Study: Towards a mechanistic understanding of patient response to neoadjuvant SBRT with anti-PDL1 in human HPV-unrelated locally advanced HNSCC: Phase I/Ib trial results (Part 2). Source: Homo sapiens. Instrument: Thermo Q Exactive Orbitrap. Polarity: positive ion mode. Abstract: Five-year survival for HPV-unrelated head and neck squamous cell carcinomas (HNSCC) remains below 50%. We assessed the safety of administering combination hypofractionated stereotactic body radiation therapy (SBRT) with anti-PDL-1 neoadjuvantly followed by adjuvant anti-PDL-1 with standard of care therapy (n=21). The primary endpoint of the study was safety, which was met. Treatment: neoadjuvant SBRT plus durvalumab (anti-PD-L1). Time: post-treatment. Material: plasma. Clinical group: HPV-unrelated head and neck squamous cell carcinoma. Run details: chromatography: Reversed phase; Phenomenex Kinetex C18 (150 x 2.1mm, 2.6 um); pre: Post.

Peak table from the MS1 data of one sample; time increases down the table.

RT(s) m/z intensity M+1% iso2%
267 291.890 3.1e4 - -
268 110.522 2.8e5 - -
268 127.075 5.5e4 - -
269 123.117 2.5e4 - -
269 112.520 1.8e5 - -
269 133.530 5.2e4 - -
269 155.967 3.2e4 - -
269 199.975 2.5e4 - -
269 180.034 3.1e4 - -
269 121.966 2.7e4 - -
269 179.990 2.7e4 - -
269 70.013 2.4e4 - -
270 88.023 2.1e4 - -
270 101.096 3.3e4 - -
271 192.967 4.1e4 - -
271 147.076 4.1e4 - -
271 211.136 3.7e4 - -
271 212.944 3.1e4 - -
271 157.122 3.0e4 - -
271 144.138 2.8e4 - -
271 116.107 3.3e4 - -
271 173.977 2.6e4 - -
271 213.185 2.5e4 - -
272 188.997 2.4e4 - -
273 151.075 3.1e4 - -
273 110.522 1.7e5 - -
273 187.981 3.4e4 - -
273 195.962 3.2e4 - -
273 99.092 3.0e4 - -
273 138.055 2.8e4 - -
273 135.080 2.8e4 - -
273 164.995 3.3e4 - -
273 252.943 3.3e4 - -
273 234.133 2.5e4 - -
274 127.087 3.3e4 - -
274 91.050 3.2e4 - -
274 223.096 3.1e4 - -
274 113.518 2.4e4 - -
274 153.938 3.6e4 - -
274 142.086 2.8e4 - -
274 132.066 3.4e4 - -
274 124.097 3.0e4 - -
274 173.030 2.8e4 - -
275 133.530 3.5e4 - -
275 176.983 3.2e4 - -
275 92.071 2.5e4 - -
275 109.022 1.1e5 - -
275 96.044 3.8e4 - -
275 230.982 3.6e4 - -
275 187.096 3.4e4 - -
275 125.060 3.2e4 - -
275 172.152 3.1e4 - -
275 176.927 3.1e4 - -
275 173.977 3.1e4 - -
275 322.888 3.1e4 - -
275 155.070 3.0e4 - -
275 291.890 3.0e4 - -
275 173.117 2.7e4 - -
275 99.080 3.1e4 - -
275 137.096 2.5e4 - -
276 137.923 2.9e4 - -
276 369.351 2.4e4 - -
277 99.014 1.4e5 - -
277 192.967 3.3e4 - -
277 144.989 3.3e4 - -
278 160.985 7.2e4 - -
278 237.945 3.5e4 - -
278 175.985 2.8e4 - -
278 139.039 2.7e4 - -
278 97.065 2.7e4 - -
278 209.153 2.7e4 - -
278 97.040 2.5e4 - -
278 129.979 4.0e4 - -
278 150.014 2.9e4 - -
278 308.887 2.8e4 - -
278 195.088 2.7e4 - -
278 195.138 2.7e4 - -
278 167.070 2.6e4 - -
278 144.024 2.8e4 - -
279 127.112 2.3e4 - -
280 109.019 3.7e4 - -
280 321.905 3.4e4 - -
280 83.085 2.9e4 - -
280 136.022 2.4e4 - -
280 153.938 4.7e4 - -
280 185.154 2.9e4 - -
280 137.079 2.9e4 - -
280 101.096 2.7e4 - -
281 99.014 1.4e5 - -
281 187.096 3.1e4 - -
281 181.122 2.5e4 - -
281 294.862 3.1e4 - -
281 146.961 3.0e4 - -
281 159.962 2.8e4 - -
281 91.507 2.7e4 - -
281 173.081 4.0e4 - -
282 291.890 3.5e4 - -
282 326.936 3.2e4 - -
282 182.948 3.0e4 - -
282 488.961 2.8e4 - -
